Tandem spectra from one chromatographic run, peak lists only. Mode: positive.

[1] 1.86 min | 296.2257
168.0735[68] 167.0707[999] 149.0606[636] 121.0658[41] 107.0489[281]

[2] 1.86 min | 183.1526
183.1511[493] 157.1400[65] 156.1386[999] 141.9561[41] 72.0809[540]

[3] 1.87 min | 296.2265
296.2276[55] 223.1376[69] 219.1738[47] 168.0721[119] 167.0707[999] 150.0657[68] 149.0600[734] 107.0481[320]

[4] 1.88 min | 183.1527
183.1502[459] 156.1387[999] 141.9549[52] 85.0667[41] 72.0800[329]

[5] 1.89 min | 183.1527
183.1496[567] 157.1396[55] 156.1383[999] 72.0799[463]

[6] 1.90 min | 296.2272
223.1374[159] 168.0752[67] 167.0710[999] 150.0645[73] 149.0597[645] 107.0489[548]

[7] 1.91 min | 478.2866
355.1895[177] 297.1841[85] 296.1728[224] 295.1696[999]

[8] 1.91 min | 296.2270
279.1743[40] 223.1332[121] 185.1333[47] 168.0739[53] 167.0707[999] 150.0628[67] 149.0602[777] 107.0494[373]

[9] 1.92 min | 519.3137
500.2634[53] 415.1497[45] 381.2379[40] 355.1943[164] 353.1749[61] 341.1766[66] 337.1018[40] 323.1609[47] 314.1973[43] 313.1728[44] 311.1596[48] 296.1674[89] 295.1687[999] 281.1512[65] 267.1716[93] 253.1118[55] 249.1746[45] 199.1155[57] 154.1381[44] 122.0677[43] 77.0769[50]

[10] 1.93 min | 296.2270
267.1702[115] 253.1315[42] 225.1266[60] 223.1322[93] 207.1170[60] 197.1015[45] 188.1212[69] 183.1147[46] 168.0714[40] 167.0707[999] 150.0641[68] 149.0600[625] 107.0489[327]

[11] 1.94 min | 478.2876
355.1901[159] 296.1726[221] 295.1705[999] 267.1743[45]

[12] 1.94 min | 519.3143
356.1932[52] 355.1899[127] 296.1722[167] 295.1684[999]

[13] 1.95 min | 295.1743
278.1607[180] 277.1594[462] 268.1763[168] 267.1743[745] 262.1344[163] 253.1584[200] 253.1201[165] 252.1522[138] 249.1647[291] 239.1808[235] 239.1075[192] 226.1321[204] 225.1279[435] 223.1280[198] 211.1110[298] 207.1187[275] 197.1326[268] 197.0982[145] 195.1142[126] 189.1275[148] 188.1194[529] 185.1312[423] 183.1157[204] 171.1164[138] 167.0703[999] 149.0599[597] 145.1017[154] 107.0483[435]

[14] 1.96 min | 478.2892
356.1939[46] 355.1910[205] 296.1738[235] 295.1727[999] 267.1752[44]

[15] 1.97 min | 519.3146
355.1872[135] 313.1830[49] 296.1724[146] 295.1683[999]

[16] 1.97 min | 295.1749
277.1585[825] 268.1795[147] 267.1738[999] 262.1334[187] 253.1584[254] 253.1227[207] 252.1510[143] 249.1629[234] 239.1803[224] 239.1427[132] 239.1069[307] 235.1139[139] 225.1271[646] 224.1190[134] 211.1130[323] 207.1164[234] 197.1321[321] 197.0958[224] 189.1259[171] 188.1194[632] 185.1328[443] 183.1174[196] 171.1171[189] 169.1021[152] 167.0706[390] 149.0616[201] 143.0843[142] 107.0494[215]

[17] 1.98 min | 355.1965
296.1728[231] 295.1697[999] 277.1593[148] 268.1782[56] 267.1738[277] 253.1576[46] 239.1788[82] 239.1066[60] 225.1273[107] 211.1115[67]

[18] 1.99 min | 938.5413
478.2787[60] 461.2528[59] 443.2424[126] 383.2216[60] 356.1936[90] 355.1909[364] 296.1733[171] 295.1709[999]

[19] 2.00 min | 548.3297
548.3221[74] 355.1896[90] 296.1720[133] 295.1692[514] 89.0784[68] 88.0755[999]

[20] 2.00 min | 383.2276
365.2108[109] 314.1825[102] 313.1802[384] 296.1739[242] 295.1690[999] 278.1625[41] 277.1594[225] 268.1770[48] 267.1752[196] 258.1208[77] 257.1178[433] 253.1599[140] 252.1507[41] 251.1420[54] 249.1645[64] 239.1076[212] 225.1270[167] 211.1137[80] 197.1335[51] 171.0815[68]

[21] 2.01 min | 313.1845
313.1802[999] 296.1736[118] 295.1698[781] 285.1826[136] 278.1642[133] 277.1579[630] 271.1651[135] 271.1324[124] 267.1734[390] 262.1366[131] 253.1537[183] 253.1283[157] 249.1641[183] 225.1285[341] 211.1102[181] 201.1287[205] 197.1292[164] 187.1134[152] 183.1196[127] 182.1171[215] 175.0736[112] 173.0980[126] 161.0947[118] 149.0596[196] 147.0815[305] 145.1014[126] 137.0957[143] 121.0999[126]

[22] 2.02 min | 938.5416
478.2802[56] 461.2531[54] 443.2432[119] 383.2221[54] 356.1944[81] 355.1919[402] 296.1736[150] 295.1719[999]

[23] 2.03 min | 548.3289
548.3215[71] 355.1886[95] 296.1727[120] 295.1695[541] 89.0791[53] 88.0754[999]

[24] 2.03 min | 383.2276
365.2096[59] 314.1819[85] 313.1792[326] 296.1709[180] 295.1692[999] 278.1636[57] 277.1592[191] 267.1760[207] 258.1223[69] 257.1173[452] 253.1584[167] 253.1237[49] 251.1430[72] 249.1644[69] 240.1111[44] 239.1793[43] 239.1064[251] 225.1283[115] 211.1140[100] 171.0804[64]

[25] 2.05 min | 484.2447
396.1850[190] 395.1823[902] 336.1649[209] 335.1620[999] 298.1759[64] 297.1747[92] 296.1718[67]

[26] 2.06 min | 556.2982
355.1889[103] 296.1731[214] 295.1698[999] 277.1578[45] 267.1759[70]

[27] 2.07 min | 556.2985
355.1907[145] 296.1725[220] 295.1701[999] 267.1744[58]

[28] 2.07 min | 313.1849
296.1754[176] 295.1680[999] 285.1840[180] 277.1578[540] 271.1715[140] 268.1772[142] 267.1743[412] 253.1567[208] 253.1226[191] 249.1636[247] 237.1274[133] 225.1269[265] 211.1122[192] 203.1439[163] 201.1280[317] 199.1104[114] 197.1344[102] 189.1290[109] 183.1148[191] 175.0762[118] 173.1322[127] 173.0973[160] 171.1176[107] 163.1127[115] 161.0979[118] 149.0623[334] 147.0793[262] 137.0959[151]

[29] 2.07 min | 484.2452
396.1837[226] 395.1824[886] 336.1631[236] 335.1611[999] 299.1800[43] 298.1786[55] 297.1740[80] 296.1726[57]

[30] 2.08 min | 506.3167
506.3097[310] 383.2217[58] 356.1942[55] 355.1877[214] 313.1793[116] 311.1617[79] 296.1724[221] 295.1671[999]

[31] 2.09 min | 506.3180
383.2230[51] 355.1881[256] 311.1630[111] 296.1718[219] 295.1694[999] 293.1489[40] 277.1603[45] 267.1751[41]

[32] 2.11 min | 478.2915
383.2214[51] 356.1938[70] 355.1917[330] 313.1797[55] 297.1758[41] 296.1745[461] 295.1728[999] 277.1591[57] 267.1747[72]

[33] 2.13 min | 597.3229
494.1852[42] 483.2353[61] 385.1968[53] 367.1969[45] 355.1872[165] 335.1694[175] 313.1759[103] 311.1578[152] 296.1721[165] 295.1687[999] 294.1517[109] 293.1531[563] 283.1677[117] 277.1613[96] 275.1461[122] 257.1187[55] 247.1436[49] 240.1157[54] 235.1457[44] 225.1251[62] 171.0987[44] 157.1286[41] 138.0923[63] 137.0792[80] 136.0676[74] 135.0558[323] 89.0598[51]

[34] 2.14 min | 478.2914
383.2210[49] 356.1935[70] 355.1915[332] 313.1798[58] 297.1756[42] 296.1743[476] 295.1729[999] 277.1594[61] 267.1750[71]

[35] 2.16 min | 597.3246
443.2246[48] 429.2013[54] 395.1785[106] 387.1362[42] 385.2002[60] 368.1888[52] 367.1867[142] 355.1825[140] 339.2019[56] 335.1578[54] 313.1729[50] 311.1642[264] 296.1698[94] 295.1708[999] 294.1606[148] 293.1527[655] 275.1398[64] 265.1545[154] 249.1248[43] 247.1518[45] 226.1353[55] 225.1288[107] 145.1024[60] 140.0670[117] 137.0681[62] 136.0869[50] 135.0560[380] 81.0752[42]

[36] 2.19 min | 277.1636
262.1376[254] 259.1476[110] 249.1668[153] 249.1311[75] 248.1190[66] 247.1097[94] 235.1451[45] 235.1113[83] 234.1387[126] 233.1326[999] 222.1028[49] 221.0996[56] 219.1167[72] 218.1138[43] 207.1183[194] 205.0999[49] 191.0861[294] 179.0872[73] 178.0785[44] 155.0879[132] 117.0718[277] 105.0701[249] 91.0533[272]

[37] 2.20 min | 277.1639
262.1331[155] 259.1453[49] 250.1616[44] 249.1651[234] 248.1193[61] 247.1123[43] 237.1233[40] 235.1078[57] 234.1357[118] 233.1327[999] 221.0996[45] 209.1003[54] 207.0842[47] 205.1058[50] 192.0899[66] 191.0854[51] 179.0851[107] 155.0840[99] 129.0698[40] 117.0698[201] 105.0699[250] 91.0569[59] 84.0828[77]

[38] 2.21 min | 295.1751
278.1612[152] 277.1579[805] 268.1793[198] 267.1743[999] 262.1357[216] 253.1580[223] 253.1228[207] 249.1638[269] 239.1784[299] 239.1046[214] 235.1125[144] 226.1326[136] 225.1265[575] 225.0903[142] 213.1261[131] 211.1113[360] 207.1178[268] 197.1341[249] 197.0966[189] 189.1251[166] 188.1194[618] 185.1327[408] 183.1181[204] 173.0974[148] 171.1172[201] 169.1019[150] 167.0706[173] 143.0856[139]

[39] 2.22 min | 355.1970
296.1725[231] 295.1695[999] 277.1581[162] 268.1773[49] 267.1742[290] 253.1575[43] 253.1217[44] 239.1791[98] 239.1072[61] 225.1273[100] 211.1120[63]

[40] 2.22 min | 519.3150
355.1896[161] 296.1724[156] 295.1686[999] 267.1783[41]

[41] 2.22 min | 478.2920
383.2218[50] 356.1938[67] 355.1917[342] 313.1804[59] 297.1758[44] 296.1746[486] 295.1729[999] 277.1590[60] 267.1750[76]

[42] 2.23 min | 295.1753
278.1624[149] 277.1586[686] 268.1784[136] 267.1745[999] 262.1358[155] 253.1572[200] 253.1208[202] 252.1511[123] 249.1645[275] 239.1792[276] 239.1067[187] 226.1318[132] 225.1273[487] 211.1118[294] 209.0968[123] 207.1181[211] 197.1330[317] 197.0959[193] 189.1269[153] 188.1200[576] 185.1327[392] 183.1176[188] 181.1015[137] 171.1162[186] 167.0706[180] 157.1022[129] 143.0864[145] 107.0478[137]

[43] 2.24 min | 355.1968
296.1727[236] 295.1700[999] 277.1582[159] 268.1777[56] 267.1747[280] 253.1582[46] 253.1229[41] 249.1641[41] 239.1807[87] 239.1069[49] 225.1275[104] 211.1120[55]

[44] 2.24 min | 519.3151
355.1898[169] 296.1722[150] 295.1695[999]

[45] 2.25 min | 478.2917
383.2216[48] 356.1942[65] 355.1924[325] 313.1804[57] 297.1760[43] 296.1751[468] 295.1732[999] 277.1592[61] 267.1755[74]

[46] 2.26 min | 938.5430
478.2797[56] 461.2532[58] 443.2433[133] 383.2219[55] 356.1943[82] 355.1920[452] 296.1737[156] 295.1721[999]

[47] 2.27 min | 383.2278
365.2096[74] 314.1838[94] 313.1796[372] 296.1728[184] 295.1697[999] 278.1620[42] 277.1590[201] 268.1791[44] 267.1758[217] 258.1211[75] 257.1176[463] 253.1593[176] 253.1205[49] 251.1441[71] 249.1656[67] 240.1103[44] 239.1785[46] 239.1389[40] 239.1074[261] 225.1272[155] 211.1132[93] 171.0803[54]

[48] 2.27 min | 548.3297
548.3229[80] 355.1906[91] 296.1720[141] 295.1695[578] 89.0786[67] 88.0758[999]

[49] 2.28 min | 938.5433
478.2798[55] 461.2538[55] 443.2436[137] 383.2222[55] 356.1943[83] 355.1923[472] 296.1740[157] 295.1726[999]

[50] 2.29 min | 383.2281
383.2248[163] 365.2097[63] 314.1832[90] 313.1805[415] 296.1727[254] 295.1695[999] 278.1611[49] 277.1593[147] 267.1748[232] 258.1202[97] 257.1174[481] 253.1585[174] 253.1234[46] 251.1428[87] 249.1645[64] 239.1082[242] 225.1289[107] 211.1131[68] 197.1315[48]

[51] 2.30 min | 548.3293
355.1898[99] 296.1727[118] 295.1694[527] 89.0790[53] 88.0757[999]

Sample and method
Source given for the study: eudicotyledons
Instrument: Maxis II q-TOF
Study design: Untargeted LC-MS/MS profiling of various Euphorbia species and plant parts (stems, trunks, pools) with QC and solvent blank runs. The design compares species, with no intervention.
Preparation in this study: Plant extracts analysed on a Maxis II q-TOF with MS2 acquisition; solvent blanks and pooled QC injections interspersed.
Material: stem
Data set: Various plant parts
Tags: Euphorbia, LC-MS
